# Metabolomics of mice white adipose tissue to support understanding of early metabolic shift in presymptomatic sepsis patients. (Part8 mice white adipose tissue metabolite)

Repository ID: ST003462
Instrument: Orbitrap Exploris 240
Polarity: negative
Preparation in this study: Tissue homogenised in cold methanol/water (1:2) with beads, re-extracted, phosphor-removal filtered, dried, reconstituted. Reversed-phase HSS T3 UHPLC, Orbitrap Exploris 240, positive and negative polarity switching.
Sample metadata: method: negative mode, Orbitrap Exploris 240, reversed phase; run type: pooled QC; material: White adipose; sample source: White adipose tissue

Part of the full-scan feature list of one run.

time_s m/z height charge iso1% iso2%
92 240.872 6.2e4 - - -
92 193.877 5.5e4 - - -
92 222.098 5.2e4 - - -
92 149.887 4.6e4 - - -
92 150.876 3.8e4 - - -
92 265.889 3.2e4 - - -
92 307.984 1.4e5 - - -
92 129.936 1.3e5 - - -
92 100.934 1.1e5 - - -
92 302.055 6.8e4 - - -
92 85.946 4.6e4 - - -
92 119.907 3.9e4 - - -
93 170.941 1.6e5 - - -
93 243.027 1.4e5 - - -
93 162.893 1.2e5 - - -
93 154.947 1.0e5 - - -
93 189.088 8.8e4 - - -
93 159.894 7.2e4 - - -
93 274.985 7.2e4 - - -
93 229.987 7.1e4 - - -
93 196.941 5.9e4 - - -
93 164.895 5.4e4 - - -
93 185.947 5.4e4 - - -
93 190.888 5.3e4 - - -
93 157.931 5.3e4 - - -
93 143.952 5.2e4 - - -
93 197.940 5.1e4 - - -
93 200.933 4.4e4 - - -
93 158.893 4.4e4 - - -
93 141.936 3.8e4 - - -
93 184.890 3.2e4 - - -
93 188.888 3.1e4 - - -
94 208.986 2.1e5 - - -
94 71.014 1.8e5 - - -
94 335.942 1.6e5 1 9 -
94 85.030 1.2e5 - - -
94 162.983 1.0e5 - - -
94 306.989 1.0e5 - - -
94 236.005 9.6e4 - - -
94 219.015 8.6e4 - - -
94 417.948 7.0e4 - - -
94 355.009 6.3e4 - - -
94 297.874 5.7e4 - - -
94 237.025 5.5e4 - - -
94 317.932 5.5e4 - - -
94 210.983 5.5e4 - - -
94 188.913 4.7e4 - - -
94 331.948 4.7e4 - - -
94 364.905 4.6e4 - - -
94 83.014 4.1e4 - - -
94 299.871 3.6e4 - - -
94 318.932 3.2e4 - - -
94 229.048 3.2e4 - - -
94 435.958 1.6e5 - - -
94 471.935 1.6e5 - - -
94 453.925 7.5e4 - - -
94 178.884 7.3e4 - - -
94 272.934 6.5e4 - - -
94 338.891 6.2e4 - - -
94 313.889 5.4e4 - - -
94 435.867 4.3e4 - - -
94 278.994 3.9e4 - - -
95 351.861 1.2e5 - - -
95 353.858 1.2e5 - - -
95 319.878 1.0e5 - - -
95 214.861 4.9e4 - - -
95 290.088 4.1e4 - - -
95 355.855 3.4e4 - - -
95 393.901 3.4e4 1 39 -
96 221.902 5.0e4 - - -
96 115.004 4.8e4 - - -
97 606.075 5.2e4 1 26 -
97 238.858 4.3e4 - - -
97 255.822 1.1e5 - - -
97 257.819 1.1e5 - - -
97 275.089 9.4e4 - - -
97 125.018 8.8e4 - - -
97 344.866 5.6e4 - - -
97 228.081 4.1e4 - - -
97 153.900 3.2e4 - - -
98 257.914 7.1e4 - - -
98 179.981 3.8e4 - - -
99 221.842 1.6e5 - - -
102 240.872 4.6e4 - - -
103 116.928 2.1e5 - - -
103 129.936 1.9e5 - - -
103 199.899 1.6e5 - - -
103 123.878 1.0e5 - - -
103 265.890 8.4e4 - - -
103 119.908 6.4e4 - - -
103 242.887 5.8e4 - - -
103 85.947 5.7e4 - - -
103 255.861 3.3e4 - - -
104 219.863 2.1e5 - - -
104 123.902 1.4e5 - - -
104 153.913 1.3e5 - - -
104 111.020 5.0e4 - - -
104 285.853 4.8e4 - - -
104 141.912 4.7e4 - - -
104 171.879 4.3e4 - - -
104 126.874 3.8e4 - - -
104 216.870 3.8e4 - - -
104 218.867 3.2e4 - - -
104 101.934 3.2e4 - - -
105 315.864 4.7e4 - - -
105 163.897 3.3e4 - - -
106 252.916 6.9e4 - - -
106 155.910 4.5e4 - - -
106 309.856 4.1e4 - - -
107 307.856 1.3e5 - - -
107 223.902 1.2e5 - - -
107 102.934 7.3e4 - - -
107 453.786 5.9e4 - - -
107 352.853 5.9e4 - - -
107 461.795 4.7e4 1 26 102
108 511.793 1.0e5 1 33 -
108 656.715 6.5e4 1 28 -
108 494.790 5.5e4 1 24 80
108 338.859 5.2e4 - - -
108 498.785 4.8e4 - - -
108 254.982 1.0e5 - - -
108 465.787 9.7e4 1 32 -
108 91.912 6.9e4 - - -
108 125.899 4.7e4 - - -
108 103.920 4.0e4 - - -
109 116.928 2.0e5 - - -
109 163.941 1.9e5 - - -
109 233.931 1.4e5 - - -
109 143.935 1.0e5 - - -
109 133.907 1.0e5 - - -
109 275.919 6.0e4 - - -
109 221.947 5.3e4 - - -
109 205.936 4.2e4 - - -
109 151.897 3.3e4 - - -
110 101.941 1.3e5 - - -
110 179.936 1.2e5 - - -
110 328.982 1.2e5 - - -
110 250.965 1.1e5 - - -
110 148.879 9.2e4 - - -
110 240.937 9.2e4 - - -
110 582.866 6.6e4 - - -
110 242.934 6.4e4 - - -
110 419.933 6.4e4 - - -
110 262.002 6.0e4 - - -
110 156.895 5.9e4 - - -
110 158.908 5.0e4 - - -
110 270.010 5.0e4 - - -
110 146.931 4.1e4 - - -
110 318.953 3.7e4 - - -
110 299.919 3.6e4 - - -
111 248.904 8.9e4 - - -
111 303.913 7.3e4 - - -
111 160.893 6.4e4 - - -
111 220.909 5.1e4 - - -
111 122.894 4.3e4 - - -
111 136.902 3.8e4 - - -
111 295.882 3.6e4 - - -
111 238.875 1.3e5 - - -
111 293.885 1.0e5 - - -
112 161.894 4.1e4 - - -
113 239.903 1.1e5 - - -
113 422.953 4.6e4 - - -
113 182.897 4.6e4 - - -
113 334.838 4.3e4 - - -
113 339.838 3.8e4 - - -
114 203.104 1.0e5 - - -
115 229.874 2.1e5 - - -
115 180.900 1.4e5 - - -
115 178.880 3.1e4 - - -
116 336.859 1.4e5 - - -
116 265.851 5.4e4 - - -
116 187.861 5.2e4 - - -
116 159.869 5.1e4 - - -
116 183.848 5.1e4 - - -
116 326.830 4.9e4 - - -
116 189.858 4.3e4 - - -
116 185.845 3.9e4 - - -
116 275.880 3.9e4 - - -
116 246.965 3.5e4 - - -
116 238.859 3.2e4 - - -
116 263.913 1.5e5 - - -
116 231.871 7.0e4 - - -
116 299.890 6.9e4 - - -
116 273.942 5.5e4 - - -
116 265.910 4.6e4 - - -
116 115.004 4.4e4 - - -
117 307.903 9.0e4 - - -
117 297.874 8.1e4 - - -
117 299.871 5.5e4 - - -
118 173.926 1.6e5 - - -
118 337.994 1.1e5 - - -
118 199.805 9.1e4 - - -
118 283.856 8.0e4 - - -
118 353.913 7.9e4 - - -
118 329.963 7.1e4 - - -
118 101.934 7.0e4 - - -
118 355.910 6.5e4 - - -
118 102.934 6.5e4 - - -
118 99.926 4.4e4 - - -
118 340.943 4.2e4 - - -
118 130.936 4.0e4 - - -
118 121.905 3.9e4 - - -
118 315.941 3.4e4 - - -
118 255.861 3.2e4 - - -
119 197.808 1.9e5 - - -
119 144.923 1.6e5 1 9 -
119 195.811 1.6e5 - - -
119 115.921 6.6e4 - - -
119 230.843 6.3e4 - - -
119 210.879 6.0e4 - - -
119 129.867 1.8e5 - - -
119 119.907 1.3e5 - - -
119 85.947 1.1e5 - - -
119 134.895 7.5e4 - - -
119 163.897 5.9e4 - - -
119 261.851 3.1e4 - - -
120 145.881 6.1e4 - - -
121 123.902 1.4e5 - - -
122 189.871 1.3e5 - - -
122 165.844 1.1e5 - - -
122 228.846 9.1e4 - - -
122 169.907 5.4e4 - - -
122 157.863 4.7e4 - - -
122 177.845 4.5e4 - - -
122 211.831 3.5e4 - - -
122 159.860 3.3e4 - - -
122 213.873 1.1e5 - - -
122 143.884 9.4e4 - - -
122 133.907 8.8e4 - - -
122 203.844 4.8e4 - - -
122 211.918 3.6e4 - - -
125 215.886 2.1e5 - - -
126 157.968 2.1e5 - - -
126 229.952 1.7e5 1 7 -
126 229.972 1.3e5 - - -
126 268.978 1.3e5 - - -
126 183.947 9.7e4 - - -
126 172.947 9.6e4 - - -
126 127.957 9.5e4 - - -
126 169.899 7.8e4 - - -
126 115.021 6.1e4 - - -
126 87.009 6.0e4 - - -
126 410.887 5.9e4 1 41 26
126 313.004 5.7e4 - - -
126 227.973 4.8e4 - - -
126 169.952 4.6e4 - - -
126 196.957 4.4e4 - - -
126 432.917 4.2e4 - - -
126 71.014 4.0e4 - - -
126 201.038 3.9e4 - - -
126 200.950 3.7e4 - - -
126 92.034 3.5e4 - - -
126 346.880 2.0e5 1 13 -
126 187.978 1.8e5 - - -
126 188.949 1.3e5 - - -
126 231.099 1.3e5 - - -
126 420.916 1.2e5 1 27 -
126 232.975 1.0e5 - - -
126 203.014 9.0e4 - - -
126 332.900 8.8e4 - - -
126 392.886 7.1e4 1 20 -
126 185.963 6.9e4 - - -
126 464.942 6.7e4 - - -
126 234.976 5.9e4 - - -
126 267.944 5.3e4 - - -
126 143.952 4.7e4 - - -
126 376.926 4.1e4 - - -
126 306.936 3.8e4 - - -
126 322.871 3.5e4 - - -
126 375.918 3.4e4 - - -
126 390.906 3.1e4 - - -
127 262.909 1.9e5 1 6 41
127 259.910 1.2e5 - - -
127 256.911 1.1e5 - - -
127 334.880 1.0e5 - - -
127 377.898 9.6e4 1 22 33
127 144.959 9.1e4 - - -
127 261.910 7.5e4 - - -
127 186.923 6.8e4 - - -
127 179.928 6.1e4 - - -
127 180.917 6.1e4 - - -
127 367.869 5.5e4 - - -
127 535.830 5.4e4 1 30 -
127 188.921 5.1e4 - - -
127 234.915 3.6e4 - - -
127 157.931 3.2e4 - - -
128 223.918 1.7e5 - - -
128 260.909 1.4e5 - - -
128 233.947 1.3e5 1 8 -
128 258.909 7.1e4 - - -
128 225.915 6.0e4 - - -
128 422.895 5.8e4 - - -
128 537.808 5.1e4 1 29 -
128 339.838 4.8e4 - - -
128 336.880 3.9e4 - - -
128 412.867 3.7e4 - - -
128 204.993 3.5e4 - - -
128 218.920 3.3e4 - - -
129 189.957 5.4e4 - - -
129 379.877 9.7e4 1 14 30
129 369.848 8.0e4 - - -
129 210.884 4.2e4 - - -
130 136.863 1.6e5 - - -
130 157.872 1.5e5 - - -
130 126.881 9.1e4 - - -
130 244.130 7.3e4 - - -
130 98.907 3.5e4 - - -
130 334.838 3.2e4 - - -
131 123.902 1.1e5 - - -
131 133.907 5.3e4 - - -
131 187.861 4.4e4 - - -
132 217.119 6.4e4 - - -
134 201.957 6.7e4 - - -
135 145.941 4.8e4 - - -
136 102.934 6.9e4 - - -
136 136.902 3.6e4 - - -
138 191.020 4.5e4 - - -
138 179.981 3.8e4 - - -
139 123.902 1.5e5 - - -
139 133.907 1.1e5 - - -
139 145.881 6.8e4 - - -
139 179.842 3.7e4 - - -
140 292.966 1.0e5 - - -
140 148.044 7.1e4 - - -
140 293.974 5.8e4 - - -
140 282.937 3.3e4 - - -
142 169.907 6.7e4 - - -
143 187.874 2.0e5 - - -
143 123.902 1.6e5 - - -
143 189.871 1.4e5 - - -
143 213.873 1.1e5 - - -
143 123.878 9.9e4 - - -
143 293.885 9.8e4 - - -
143 143.884 9.3e4 - - -
143 285.853 4.3e4 - - -
143 295.882 3.3e4 - - -
143 129.867 1.6e5 - - -
143 165.844 7.6e4 - - -
143 119.907 7.6e4 - - -
143 102.933 7.3e4 - - -
143 283.856 5.9e4 - - -
143 199.805 5.3e4 - - -
143 230.843 5.1e4 - - -
143 171.879 5.0e4 - - -
143 99.926 3.9e4 - - -
143 115.921 3.8e4 - - -
143 117.929 3.5e4 - - -
143 130.936 3.3e4 - - -
144 144.923 1.2e5 1 10 -
144 173.926 1.1e5 - - -
144 85.947 7.7e4 - - -
144 242.887 6.4e4 - - -
144 101.934 4.0e4 - - -
144 134.895 3.9e4 - - -
144 163.897 3.8e4 - - -
144 177.845 3.5e4 - - -
144 159.860 3.3e4 - - -
145 197.808 1.4e5 - - -
145 228.846 6.9e4 - - -
145 203.844 3.6e4 - - -
146 195.811 9.8e4 - - -
146 122.894 5.3e4 - - -
146 147.030 5.2e4 - - -
147 221.842 1.4e5 - - -
148 219.845 2.1e5 - - -
148 126.881 1.0e5 - - -
148 187.861 6.5e4 - - -
148 170.833 5.6e4 - - -
148 183.848 5.4e4 - - -
148 265.851 5.3e4 - - -
148 189.858 3.5e4 - - -
148 185.845 3.2e4 - - -
149 255.822 9.3e4 - - -
149 359.996 9.2e4 1 19 23
149 257.819 9.1e4 - - -
149 358.988 9.8e4 - - -
150 164.836 6.8e4 - - -
150 339.838 4.6e4 - - -
150 267.848 3.7e4 - - -
153 133.907 9.2e4 - - -
153 102.934 6.5e4 - - -
155 145.941 4.9e4 - - -
156 102.934 6.7e4 - - -
157 254.897 9.5e4 - - -
157 264.926 5.5e4 - - -
157 288.877 4.9e4 - - -
157 290.874 4.3e4 - - -
158 128.035 2.1e5 - - -
158 262.929 1.8e5 - - -
158 252.900 1.4e5 - - -
158 272.958 9.6e4 - - -
158 228.968 5.6e4 - - -
158 218.939 4.4e4 - - -
158 298.906 4.2e4 - - -
159 133.907 1.0e5 - - -
160 238.875 1.3e5 - - -
160 119.908 8.5e4 - - -
162 210.879 6.9e4 - - -
162 240.872 5.6e4 - - -
162 99.926 4.0e4 - - -
